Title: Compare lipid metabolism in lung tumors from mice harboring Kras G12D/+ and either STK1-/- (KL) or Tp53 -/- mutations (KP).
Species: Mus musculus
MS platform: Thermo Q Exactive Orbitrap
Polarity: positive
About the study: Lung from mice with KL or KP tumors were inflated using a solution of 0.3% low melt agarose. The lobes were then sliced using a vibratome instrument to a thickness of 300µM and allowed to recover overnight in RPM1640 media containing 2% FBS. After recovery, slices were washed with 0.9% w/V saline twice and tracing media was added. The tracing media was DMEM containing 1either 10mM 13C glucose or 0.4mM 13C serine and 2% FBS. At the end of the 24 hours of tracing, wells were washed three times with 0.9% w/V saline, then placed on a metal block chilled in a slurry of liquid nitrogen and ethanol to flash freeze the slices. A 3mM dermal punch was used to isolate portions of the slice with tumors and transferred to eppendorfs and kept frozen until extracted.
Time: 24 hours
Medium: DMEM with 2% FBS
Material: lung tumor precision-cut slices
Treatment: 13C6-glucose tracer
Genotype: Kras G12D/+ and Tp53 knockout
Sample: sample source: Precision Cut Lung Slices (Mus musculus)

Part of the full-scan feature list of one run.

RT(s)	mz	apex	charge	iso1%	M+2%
719	830.568	2.2e6	1	57	-
719	826.758	1.3e6	1	83	-
719	712.527	1.2e6	1	51	-
719	825.642	1.1e6	-	-	-
719	1512.169	1.1e6	-	-	-
719	756.603	1.1e6	-	-	-
719	1485.062	8.9e5	-	-	-
720	1531.145	2.0e6	1	78	-
720	1557.154	1.4e6	1	91	-
720	1482.048	1.3e6	-	-	-
720	1187.750	1.2e6	-	-	-
720	849.764	1.2e6	-	-	-
721	750.545	4.6e6	1	47	-
721	860.657	3.9e6	-	-	-
721	949.792	3.4e6	-	-	-
721	889.523	3.3e6	-	-	-
721	1554.128	2.3e6	-	-	-
721	704.522	1.8e6	-	-	-
721	1575.114	1.5e6	1	72	86
721	523.600	1.3e6	-	-	-
721	757.607	1.2e6	-	-	-
721	974.818	1.1e6	-	-	-
721	531.462	8.3e5	-	-	-
721	946.785	4.1e6	-	-	-
721	1550.112	2.6e6	1	96	-
721	1474.122	2.4e6	-	-	-
721	804.574	1.9e6	-	-	-
721	625.519	1.8e6	-	-	-
721	1478.142	1.7e6	1	88	-
721	1630.977	1.5e6	-	-	-
721	601.519	1.3e6	-	-	-
721	866.591	1.2e6	-	-	-
721	755.599	1.2e6	-	-	-
721	740.556	1.0e6	-	-	-
721	754.595	9.5e5	-	-	-
721	817.593	8.5e5	-	-	-
721	815.562	7.9e5	-	-	-
722	512.197	4.8e6	1	23	-
722	861.610	3.8e6	1	53	49
722	815.991	2.1e6	2	95	-
